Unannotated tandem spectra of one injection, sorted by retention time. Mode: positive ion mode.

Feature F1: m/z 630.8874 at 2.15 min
[133.085,100]
[137.057,27]
[173.077,44]
[177.113,33]
[199.091,29]
[217.101,38]
[287.149,32]
[299.172,30]
[303.093,33]
[305.154,45]
[349.185,55]
[393.215,55]
[394.215,32]
[437.245,71]
[438.238,37]
[481.261,34]
[482.273,28]
[526.289,34]

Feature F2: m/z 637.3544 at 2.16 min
[343.165,34]
[344.173,100]
[345.177,20]
[468.250,2]
[469.257,15]
[470.261,5]
[512.240,10]
[513.244,3]
[602.023,3]

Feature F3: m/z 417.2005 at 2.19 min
[107.048,56]
[108.052,5]
[130.064,25]
[144.080,5]
[146.059,14]
[147.064,2]
[159.093,2]
[188.071,100]
[189.074,14]
[200.073,3]
[205.098,2]
[234.092,19]
[235.094,3]
[236.108,3]
[248.108,3]
[294.113,33]
[295.117,7]

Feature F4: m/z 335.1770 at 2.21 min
[201.136,5]
[212.110,10]
[213.105,9]
[214.120,10]
[226.075,7]
[228.092,13]
[229.094,10]
[229.133,53]
[230.135,7]
[240.093,10]
[241.096,26]
[242.105,7]
[243.111,8]
[255.109,11]
[257.129,100]
[258.132,19]
[283.107,7]
[285.124,15]

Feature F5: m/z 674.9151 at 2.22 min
[89.056,40]
[133.086,55]
[155.068,36]
[177.112,46]
[217.106,40]
[236.126,100]
[261.134,80]
[287.152,46]
[305.155,85]
[326.115,44]
[349.190,49]
[375.205,35]
[393.212,61]
[437.232,62]
[438.240,39]
[481.264,47]
[482.266,59]
[569.309,41]

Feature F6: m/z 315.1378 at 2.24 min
[103.054,7]
[105.069,25]
[107.050,27]
[108.052,9]
[121.062,10]
[123.044,36]
[124.050,6]
[133.065,100]
[134.068,12]
[145.064,43]
[149.059,27]
[161.061,19]
[175.076,6]
[194.068,6]
[233.099,10]
[251.108,6]
[261.089,10]
[264.076,7]

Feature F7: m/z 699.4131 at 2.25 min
[133.085,77]
[177.115,51]
[196.126,29]
[226.153,25]
[261.135,45]
[265.160,26]
[305.164,26]
[389.181,32]
[393.215,62]
[437.238,64]
[481.263,100]
[525.294,61]
[542.769,40]
[637.337,24]
[696.375,54]
[696.866,35]
[697.317,26]
[697.380,61]

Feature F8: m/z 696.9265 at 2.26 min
[89.061,67]
[111.046,43]
[129.105,35]
[133.086,100]
[177.112,99]
[217.110,38]
[261.130,57]
[305.165,43]
[337.107,36]
[349.182,35]
[375.206,38]
[393.208,72]
[437.243,98]
[481.270,64]
[507.268,41]
[525.292,55]
[542.765,48]
[569.321,57]

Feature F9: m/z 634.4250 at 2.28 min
[131.086,7]
[147.117,5]
[149.097,18]
[157.101,13]
[159.117,4]
[163.113,8]
[253.196,64]
[254.199,11]
[271.207,25]
[433.262,13]
[545.348,19]
[546.350,6]
[556.360,10]
[574.375,100]
[575.378,37]
[576.382,7]
[616.383,12]
[617.392,3]

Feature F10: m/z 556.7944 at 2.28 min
[95.084,13]
[131.085,30]
[145.049,22]
[147.117,13]
[149.097,70]
[157.101,47]
[159.115,16]
[163.111,24]
[253.197,33]
[271.210,13]
[456.200,44]
[456.698,15]
[472.345,13]
[479.140,13]
[518.256,18]
[526.758,100]
[527.258,55]
[527.758,26]

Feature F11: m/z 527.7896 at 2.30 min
[97.028,11]
[124.111,11]
[126.127,12]
[127.039,11]
[145.049,15]
[157.102,25]
[159.117,11]
[253.196,39]
[254.199,11]
[414.338,52]
[415.339,16]
[456.200,51]
[456.701,20]
[461.745,21]
[479.140,19]
[518.761,100]
[519.260,66]
[519.760,25]

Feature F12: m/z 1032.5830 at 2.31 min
[115.039,6]
[127.039,7]
[133.051,6]
[145.050,21]
[163.061,16]
[253.197,28]
[271.208,12]
[295.103,10]
[325.113,8]
[396.327,56]
[397.328,18]
[414.338,100]
[415.342,26]
[576.392,43]
[577.394,13]
[870.488,8]
[900.493,7]
[1014.533,7]

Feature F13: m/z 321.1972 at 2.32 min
[108.080,82]
[109.083,8]
[122.097,4]
[126.092,20]
[134.096,7]
[136.076,100]
[137.081,9]
[150.092,89]
[151.095,7]
[168.102,49]
[178.086,34]
[179.089,4]
[196.098,19]
[233.166,15]
[261.166,4]
[275.178,8]
[285.163,4]
[303.179,3]

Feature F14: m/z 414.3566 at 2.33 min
[114.092,16]
[121.100,16]
[126.127,15]
[145.101,20]
[147.117,32]
[157.102,36]
[159.118,28]
[161.134,46]
[175.112,17]
[253.196,100]
[254.200,28]
[255.211,36]
[271.207,79]
[272.208,16]
[273.221,48]
[396.327,83]
[397.331,27]
[398.340,41]

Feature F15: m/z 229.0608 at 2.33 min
[103.054,3]
[115.056,3]
[127.053,4]
[128.062,28]
[129.070,17]
[131.048,11]
[139.054,17]
[145.065,7]
[155.058,6]
[157.065,100]
[158.068,12]
[168.057,6]
[173.061,8]
[183.045,4]
[184.054,11]
[185.060,31]
[186.062,5]
[200.048,3]

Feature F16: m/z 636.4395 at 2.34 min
[131.085,4]
[147.117,4]
[149.096,13]
[161.132,9]
[163.112,7]
[255.211,49]
[256.214,9]
[273.222,8]
[435.275,31]
[436.278,8]
[547.364,18]
[548.367,6]
[558.379,7]
[576.390,100]
[577.394,37]
[578.397,7]
[618.400,10]
[619.407,4]

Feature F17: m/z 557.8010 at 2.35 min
[131.086,6]
[145.049,5]
[149.097,14]
[161.133,16]
[163.113,8]
[255.212,10]
[414.337,8]
[457.207,64]
[457.709,29]
[458.212,10]
[513.252,5]
[518.758,10]
[519.255,13]
[519.758,5]
[527.766,100]
[528.267,55]
[528.768,23]
[529.270,5]

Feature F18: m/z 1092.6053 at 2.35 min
[115.039,3]
[145.050,9]
[149.096,5]
[163.060,8]
[255.212,9]
[273.222,8]
[295.105,4]
[325.116,3]
[385.312,4]
[414.339,4]
[576.393,3]
[636.412,3]
[1003.511,3]
[1032.537,100]
[1033.541,54]
[1034.545,19]
[1035.553,4]
[1074.547,4]

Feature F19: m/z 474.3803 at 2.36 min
[131.085,6]
[140.108,5]
[147.116,6]
[149.096,22]
[161.132,31]
[163.113,10]
[255.213,31]
[256.217,5]
[273.223,100]
[274.226,19]
[385.310,23]
[386.314,6]
[396.328,13]
[397.318,4]
[414.338,83]
[415.340,21]
[416.341,4]
[456.348,9]

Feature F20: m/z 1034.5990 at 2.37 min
[115.039,8]
[133.050,8]
[145.050,23]
[163.061,26]
[255.213,25]
[273.223,27]
[295.104,12]
[325.115,10]
[398.343,28]
[399.347,7]
[416.354,100]
[417.358,30]
[435.277,17]
[578.407,45]
[579.410,14]
[902.511,8]
[1016.541,10]

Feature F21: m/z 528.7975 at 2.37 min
[126.128,10]
[145.050,15]
[147.117,9]
[161.133,37]
[255.212,27]
[358.174,10]
[398.344,8]
[416.354,56]
[417.358,15]
[457.209,91]
[457.711,39]
[458.212,11]
[462.753,16]
[463.255,9]
[479.140,15]
[519.769,100]
[520.268,62]
[520.770,24]

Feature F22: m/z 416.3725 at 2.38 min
[107.086,5]
[114.091,7]
[124.113,7]
[126.128,9]
[133.101,5]
[145.101,6]
[147.117,15]
[159.117,12]
[161.133,100]
[162.136,12]
[173.133,7]
[213.165,4]
[255.212,74]
[256.215,16]
[273.223,98]
[274.226,18]
[398.344,87]
[399.346,28]

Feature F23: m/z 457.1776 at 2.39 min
[85.028,37]
[91.039,5]
[97.028,68]
[99.043,9]
[109.029,20]
[115.039,59]
[127.039,62]
[128.041,5]
[133.050,19]
[145.049,100]
[146.053,5]
[163.059,14]
[193.049,6]
[199.075,11]
[223.062,6]
[241.071,10]
[259.082,7]
[295.103,7]

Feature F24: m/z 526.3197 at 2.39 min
[97.028,11]
[115.039,11]
[126.128,10]
[127.039,10]
[145.050,21]
[147.117,9]
[161.132,39]
[255.212,29]
[273.224,9]
[416.354,82]
[417.357,21]
[457.209,89]
[457.710,36]
[462.752,18]
[479.139,13]
[519.768,100]
[520.267,61]
[520.768,17]

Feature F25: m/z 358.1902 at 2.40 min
[97.028,14]
[98.975,23]
[105.070,23]
[107.085,14]
[147.115,24]
[158.997,21]
[161.133,63]
[170.997,15]
[173.132,15]
[177.008,31]
[189.008,15]
[201.009,35]
[219.019,52]
[237.029,100]
[255.211,30]
[261.028,30]
[273.221,24]
[279.037,33]

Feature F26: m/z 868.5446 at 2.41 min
[866.489,100]

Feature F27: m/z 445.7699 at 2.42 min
[107.048,4]
[129.051,3]
[137.061,4]
[143.089,3]
[173.133,4]
[219.020,3]
[251.079,3]
[273.223,4]
[309.124,5]
[373.213,3]
[398.343,100]
[399.348,26]
[400.351,6]
[412.322,3]
[426.309,5]
[428.328,3]
[430.261,3]
[430.333,27]

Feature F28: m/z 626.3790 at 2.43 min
[133.085,4]
[177.112,3]
[393.972,3]
[414.982,2]
[456.996,2]
[476.990,3]
[477.987,2]
[478.993,3]
[540.014,3]
[541.013,13]
[542.011,4]
[559.024,4]
[560.026,3]
[622.031,4]
[623.035,100]
[624.036,32]

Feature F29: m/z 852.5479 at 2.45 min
[850.495,100]

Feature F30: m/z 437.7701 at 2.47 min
[133.066,14]
[133.087,31]
[138.031,14]
[161.064,30]
[181.091,14]
[189.040,14]
[205.017,15]
[207.053,58]
[233.074,26]
[243.151,14]
[251.082,100]
[255.218,15]
[262.136,28]
[277.093,84]
[285.128,15]
[380.328,15]
[398.334,29]
[416.358,28]

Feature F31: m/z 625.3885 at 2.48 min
[301.155,2]
[331.954,2]
[343.166,3]
[344.174,8]
[393.973,3]
[413.978,2]
[455.990,3]
[468.251,18]
[469.254,6]
[475.995,4]
[477.991,6]
[540.009,14]
[541.010,4]
[558.019,5]
[593.334,9]
[594.339,4]
[622.030,100]
[623.033,33]

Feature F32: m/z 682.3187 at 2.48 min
[119.048,2]
[145.027,3]
[147.046,9]
[175.037,3]
[177.055,5]
[179.072,11]
[207.066,33]
[208.068,3]
[221.082,100]
[222.085,14]
[223.085,2]
[403.145,3]
[623.214,7]

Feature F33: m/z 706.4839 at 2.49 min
[108.018,8]
[120.076,12]
[146.098,8]
[159.088,9]
[181.051,10]
[197.086,9]
[207.068,8]
[211.143,11]
[215.133,9]
[288.092,9]
[343.132,10]
[560.387,8]
[601.687,8]
[602.030,13]
[621.987,9]
[622.035,15]
[644.017,14]
[704.443,100]

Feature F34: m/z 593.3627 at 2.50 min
[343.167,46]
[344.174,100]
[345.178,21]
[346.181,3]
[468.251,18]
[469.257,16]
[470.263,5]

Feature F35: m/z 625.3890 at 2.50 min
[301.155,3]
[343.168,3]
[344.173,8]
[393.972,4]
[413.980,2]
[415.972,2]
[455.988,3]
[468.250,21]
[469.254,7]
[475.995,3]
[477.990,5]
[540.008,14]
[541.011,4]
[558.017,5]
[593.335,12]
[594.336,5]
[622.031,100]
[623.033,32]

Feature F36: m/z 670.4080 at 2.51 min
[87.046,8]
[89.060,42]
[117.092,13]
[133.086,100]
[151.039,9]
[168.102,9]
[174.074,9]
[175.099,9]
[177.113,64]
[188.103,11]
[221.138,17]
[222.145,14]
[239.147,9]
[305.151,12]
[602.013,8]
[622.044,20]
[648.990,9]
[667.376,12]

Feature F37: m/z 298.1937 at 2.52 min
[124.076,13]
[126.091,35]
[134.095,14]
[152.071,19]
[166.086,59]
[178.086,24]
[180.101,25]
[198.116,15]
[211.124,40]
[212.132,41]
[213.139,39]
[225.140,28]
[226.147,22]
[270.136,16]
[271.145,25]
[272.153,29]
[285.160,100]
[286.164,23]

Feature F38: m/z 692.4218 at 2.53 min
[89.059,25]
[133.086,60]
[144.078,32]
[177.114,76]
[210.120,20]
[221.142,21]
[398.092,100]
[399.095,20]
[401.138,40]
[416.110,30]
[508.212,49]
[523.177,39]
[595.345,16]
[633.303,42]
[634.305,24]
[689.363,20]
[689.893,18]
[690.381,16]

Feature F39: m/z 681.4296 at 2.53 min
[133.086,100]
[134.089,25]
[166.086,11]
[177.113,85]
[207.066,15]
[221.080,51]
[221.137,14]
[222.085,17]
[283.178,22]
[398.098,36]
[399.107,11]
[401.143,11]
[416.108,12]
[470.267,20]
[522.193,13]
[523.177,30]
[524.186,26]
[623.215,13]

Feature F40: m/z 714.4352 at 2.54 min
[89.058,6]
[133.086,30]
[144.075,17]
[147.045,7]
[166.090,9]
[177.111,18]
[178.118,7]
[188.104,9]
[207.065,25]
[210.117,9]
[221.139,8]
[251.092,100]
[252.095,17]
[595.345,12]
[711.398,16]
[711.899,15]
[712.297,10]
[712.399,13]

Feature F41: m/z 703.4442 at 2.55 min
[87.045,11]
[89.056,17]
[133.085,100]
[134.088,7]
[144.078,14]
[175.100,7]
[177.113,56]
[178.113,11]
[188.104,6]
[221.141,36]
[239.151,12]
[283.178,18]
[331.173,12]
[437.241,8]
[611.325,7]
[622.044,7]
[699.385,7]
[701.389,12]

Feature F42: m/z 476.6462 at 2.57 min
[87.045,18]
[89.059,52]
[133.086,100]
[134.089,8]
[147.046,5]
[163.025,6]
[177.114,54]
[178.114,5]
[185.058,5]
[204.076,6]
[207.054,9]
[218.099,5]
[221.131,9]
[239.150,10]
[251.075,10]
[277.090,5]
[349.182,5]
[393.219,6]

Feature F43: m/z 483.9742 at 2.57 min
[89.058,24]
[102.066,9]
[131.069,9]
[133.086,100]
[134.090,8]
[177.114,45]
[199.096,6]
[221.137,12]
[243.120,8]
[287.144,7]
[305.156,11]
[331.174,6]
[349.182,22]
[391.197,7]
[393.210,21]
[437.236,24]
[481.257,16]
[482.266,8]

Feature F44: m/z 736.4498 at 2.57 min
[89.058,30]
[133.086,95]
[144.081,64]
[166.091,69]
[175.091,20]
[177.113,100]
[188.103,41]
[210.120,33]
[221.140,57]
[232.132,23]
[243.121,28]
[283.174,29]
[287.144,27]
[375.207,19]
[430.334,37]
[733.409,46]
[733.911,50]
[734.410,25]

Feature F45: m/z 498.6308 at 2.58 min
[133.086,85]
[177.112,63]
[188.104,20]
[207.055,37]
[221.140,17]
[249.041,22]
[251.080,50]
[277.097,100]
[283.176,21]
[287.148,18]
[321.125,22]
[349.184,27]
[394.207,17]
[435.221,17]
[437.237,16]
[481.271,26]
[496.605,15]
[496.938,31]

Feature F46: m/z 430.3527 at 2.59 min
[100.075,13]
[116.070,4]
[128.070,100]
[129.074,13]
[133.101,4]
[140.109,11]
[147.083,4]
[147.117,8]
[156.101,10]
[159.115,8]
[161.133,33]
[162.136,4]
[165.091,4]
[255.212,17]
[273.223,16]
[274.226,5]
[412.244,7]
[412.315,10]

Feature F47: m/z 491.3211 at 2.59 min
[80.052,6]
[89.060,40]
[102.067,15]
[131.069,10]
[133.085,100]
[134.090,10]
[147.042,10]
[177.113,46]
[199.095,7]
[221.141,11]
[239.152,9]
[281.228,9]
[283.179,7]
[299.239,9]
[317.240,8]
[329.177,5]
[474.360,38]
[475.357,6]

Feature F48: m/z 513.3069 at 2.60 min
[89.059,38]
[133.085,85]
[144.077,34]
[163.028,23]
[177.112,100]
[181.039,31]
[182.060,31]
[188.106,31]
[196.086,21]
[207.058,43]
[218.101,23]
[221.139,30]
[233.071,33]
[251.080,49]
[277.101,47]
[481.259,21]
[511.274,66]
[511.605,86]

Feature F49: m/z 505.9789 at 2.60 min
[89.060,32]
[131.068,11]
[133.087,100]
[144.076,16]
[177.113,68]
[199.097,14]
[221.137,24]
[251.085,19]
[277.096,10]
[281.091,14]
[283.177,16]
[309.087,46]
[310.087,11]
[327.094,13]
[347.169,10]
[435.221,11]
[481.259,10]
[490.165,16]

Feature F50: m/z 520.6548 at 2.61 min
[89.059,24]
[133.086,100]
[144.077,25]
[166.091,15]
[174.075,20]
[177.113,88]
[188.104,9]
[196.085,12]
[199.094,12]
[207.057,9]
[221.140,22]
[251.082,10]
[277.095,11]
[283.176,22]
[331.177,14]
[375.198,15]
[479.248,17]
[481.261,11]

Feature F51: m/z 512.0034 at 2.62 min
[89.059,35]
[102.063,9]
[133.086,100]
[144.078,9]
[177.113,75]
[199.093,9]
[221.138,12]
[283.178,11]
[305.156,9]
[331.170,13]
[349.187,18]
[367.145,23]
[368.155,10]
[393.212,27]
[435.222,9]
[437.236,29]
[479.249,12]
[481.261,25]

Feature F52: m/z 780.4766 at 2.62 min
[89.058,16]
[133.086,100]
[144.076,37]
[166.092,36]
[177.113,79]
[207.067,27]
[221.138,37]
[265.164,9]
[283.175,21]
[369.112,10]
[613.329,9]
[622.025,11]
[701.382,10]
[745.426,13]
[777.424,27]
[777.939,24]
[778.442,16]
[778.965,15]

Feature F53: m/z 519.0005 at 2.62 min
[87.045,11]
[89.058,33]
[133.085,100]
[144.078,26]
[166.090,8]
[177.111,89]
[196.089,11]
[221.134,18]
[233.068,7]
[239.146,11]
[251.084,8]
[283.175,14]
[287.147,11]
[331.177,9]
[393.203,10]
[419.224,14]
[437.235,12]
[481.259,13]

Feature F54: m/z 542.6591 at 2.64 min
[89.060,13]
[133.085,77]
[144.076,49]
[156.078,24]
[166.091,30]
[177.112,62]
[188.103,19]
[207.057,18]
[210.117,14]
[221.138,22]
[240.114,15]
[251.081,32]
[277.098,25]
[321.123,13]
[492.316,12]
[510.339,19]
[540.628,90]
[540.966,100]

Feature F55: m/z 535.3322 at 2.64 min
[89.059,24]
[133.086,100]
[166.090,24]
[174.075,19]
[177.112,89]
[188.105,10]
[196.087,11]
[199.095,16]
[221.139,28]
[283.176,18]
[331.176,11]
[375.199,11]
[391.200,12]
[435.216,10]
[437.238,13]
[479.243,10]
[481.268,12]
[525.291,16]

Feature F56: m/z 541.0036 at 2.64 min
[89.060,26]
[133.085,100]
[144.077,27]
[147.041,15]
[166.091,31]
[177.113,77]
[188.104,38]
[196.087,15]
[199.094,22]
[210.119,23]
[221.139,24]
[232.131,15]
[251.081,30]
[262.129,17]
[277.096,32]
[283.175,19]
[331.173,16]
[481.266,16]

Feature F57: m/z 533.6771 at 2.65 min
[89.060,26]
[102.067,10]
[124.086,6]
[133.085,100]
[134.089,7]
[144.078,12]
[166.089,8]
[177.113,85]
[196.089,9]
[221.138,33]
[239.149,10]
[265.166,7]
[277.094,7]
[283.172,15]
[331.172,8]
[393.213,8]
[419.230,7]
[525.293,11]

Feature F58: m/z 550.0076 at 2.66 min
[89.058,18]
[110.072,11]
[133.086,100]
[144.077,24]
[156.078,25]
[166.092,17]
[174.075,11]
[177.112,89]
[188.105,12]
[221.140,36]
[251.081,10]
[283.176,20]
[419.231,11]
[437.239,9]
[481.266,10]
[493.324,12]
[511.337,9]
[547.358,19]

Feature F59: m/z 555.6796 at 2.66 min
[89.060,26]
[133.085,100]
[144.079,56]
[160.046,19]
[166.090,32]
[177.114,81]
[182.060,17]
[188.104,32]
[196.083,13]
[199.097,14]
[204.073,13]
[210.119,35]
[221.141,28]
[251.086,15]
[277.097,16]
[283.177,18]
[375.204,14]

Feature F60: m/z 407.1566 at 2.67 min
[258.033,20]
[260.033,7]
[286.028,100]
[287.031,17]
[288.026,28]
[289.029,5]
[314.058,2]
[318.053,22]
[319.056,2]
[320.050,4]
[339.219,2]

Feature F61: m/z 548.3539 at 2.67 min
[89.059,22]
[102.068,7]
[124.083,6]
[133.086,100]
[134.088,10]
[144.077,8]
[146.095,7]
[156.076,39]
[174.073,7]
[177.113,53]
[178.115,6]
[221.138,13]
[239.152,7]
[283.176,9]
[492.322,8]
[510.332,7]
[528.351,6]
[546.354,18]

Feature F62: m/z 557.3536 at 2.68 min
[87.043,8]
[89.059,28]
[102.068,15]
[124.082,12]
[131.069,9]
[133.086,100]
[144.078,11]
[146.093,9]
[177.112,65]
[178.117,8]
[188.104,9]
[221.140,15]
[283.175,12]
[349.186,15]
[393.212,15]
[437.240,15]
[481.265,13]
[525.290,16]

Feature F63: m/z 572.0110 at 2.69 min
[89.059,14]
[133.085,100]
[144.078,32]
[166.090,33]
[177.112,98]
[188.103,32]
[210.115,33]
[221.142,25]
[233.070,16]
[251.082,14]
[277.098,13]
[283.177,27]
[287.145,17]
[444.208,16]
[525.285,14]
[569.310,17]
[569.980,80]
[570.316,85]

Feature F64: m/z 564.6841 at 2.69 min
[87.043,7]
[89.058,24]
[102.066,8]
[131.069,8]
[133.086,100]
[134.091,9]
[144.080,10]
[166.090,9]
[175.098,9]
[177.113,64]
[178.113,7]
[188.105,7]
[199.093,8]
[221.142,23]
[283.176,21]
[419.225,6]
[481.277,5]
[525.289,7]

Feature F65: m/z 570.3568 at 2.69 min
[89.059,27]
[102.068,13]
[133.086,100]
[144.077,15]
[146.095,10]
[166.091,12]
[177.113,82]
[188.103,16]
[199.095,10]
[221.139,18]
[283.176,11]
[287.147,9]
[349.185,14]
[393.215,16]
[435.225,9]
[437.238,14]
[481.261,19]
[525.289,12]

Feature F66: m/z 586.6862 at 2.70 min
[89.060,30]
[133.086,100]
[144.077,48]
[166.091,31]
[177.113,77]
[188.105,39]
[199.096,12]
[210.117,15]
[221.140,28]
[232.132,12]
[251.081,16]
[277.098,15]
[283.176,18]
[525.291,16]
[558.022,22]
[569.317,20]
[584.657,55]
[584.990,53]

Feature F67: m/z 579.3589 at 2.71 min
[89.060,21]
[102.066,14]
[133.085,100]
[134.089,8]
[144.078,13]
[166.092,7]
[174.074,7]
[177.112,68]
[178.118,8]
[188.103,15]
[210.116,7]
[221.139,19]
[239.151,9]
[271.065,10]
[283.178,16]
[349.183,8]
[375.204,7]
[393.208,7]

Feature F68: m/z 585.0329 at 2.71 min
[89.060,27]
[102.068,13]
[124.081,12]
[133.086,100]
[144.077,26]
[146.095,12]
[166.091,13]
[168.108,12]
[175.096,13]
[177.112,89]
[188.106,21]
[221.140,22]
[283.176,11]
[349.189,13]
[437.233,16]
[481.262,19]
[525.290,15]
[569.309,12]

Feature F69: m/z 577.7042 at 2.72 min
[87.045,10]
[89.059,28]
[102.066,10]
[117.093,7]
[120.084,5]
[124.080,7]
[131.071,7]
[133.085,100]
[144.074,8]
[159.102,8]
[175.100,4]
[177.114,48]
[221.138,14]
[239.151,4]
[271.055,6]
[283.173,5]
[287.142,4]
[525.298,5]

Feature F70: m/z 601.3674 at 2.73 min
[89.060,31]
[102.067,15]
[133.085,100]
[144.079,31]
[166.092,26]
[177.113,84]
[188.101,16]
[210.116,13]
[221.140,22]
[243.125,11]
[251.084,12]
[283.177,17]
[375.201,11]
[437.235,18]
[481.264,20]
[569.314,12]
[599.329,10]
[599.654,22]

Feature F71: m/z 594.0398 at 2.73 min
[89.060,35]
[102.067,13]
[111.072,9]
[113.059,9]
[117.091,8]
[133.085,100]
[144.078,13]
[146.096,9]
[166.088,13]
[175.096,8]
[177.114,62]
[221.137,20]
[239.151,11]
[283.182,11]
[299.175,10]
[300.186,15]
[345.185,13]
[470.265,28]

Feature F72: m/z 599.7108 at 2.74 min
[89.059,35]
[102.067,15]
[133.086,100]
[144.076,16]
[146.098,9]
[166.092,10]
[175.096,8]
[177.114,72]
[178.116,10]
[188.102,14]
[221.139,19]
[283.174,12]
[331.171,9]
[349.192,11]
[391.197,10]
[393.208,12]
[437.238,9]
[569.314,17]

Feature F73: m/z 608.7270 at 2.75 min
[89.057,32]
[102.069,8]
[115.076,7]
[131.070,12]
[133.086,100]
[134.088,10]
[144.075,6]
[146.096,7]
[159.104,7]
[166.091,13]
[177.113,58]
[180.102,24]
[221.141,17]
[239.146,11]
[283.175,7]
[303.173,12]
[330.093,9]
[358.188,7]

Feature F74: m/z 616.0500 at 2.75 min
[87.043,13]
[89.060,21]
[124.079,11]
[133.085,100]
[146.094,12]
[177.113,83]
[188.105,11]
[210.118,13]
[221.137,24]
[261.128,11]
[283.176,15]
[287.144,12]
[331.170,12]
[349.191,14]
[437.236,16]
[481.262,13]
[569.318,13]
[613.348,11]

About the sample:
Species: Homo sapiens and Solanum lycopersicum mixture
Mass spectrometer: maXis
Preparation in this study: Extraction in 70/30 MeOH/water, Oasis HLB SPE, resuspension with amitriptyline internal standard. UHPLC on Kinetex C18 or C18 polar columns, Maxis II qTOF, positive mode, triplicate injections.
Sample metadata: serum percent: 20; material: mixture of human serum (NIST SRM 1950), human fecal extracts and tomato seedling extract; extract: 70/30 methanol/water, SPE Oasis HLB
Dataset: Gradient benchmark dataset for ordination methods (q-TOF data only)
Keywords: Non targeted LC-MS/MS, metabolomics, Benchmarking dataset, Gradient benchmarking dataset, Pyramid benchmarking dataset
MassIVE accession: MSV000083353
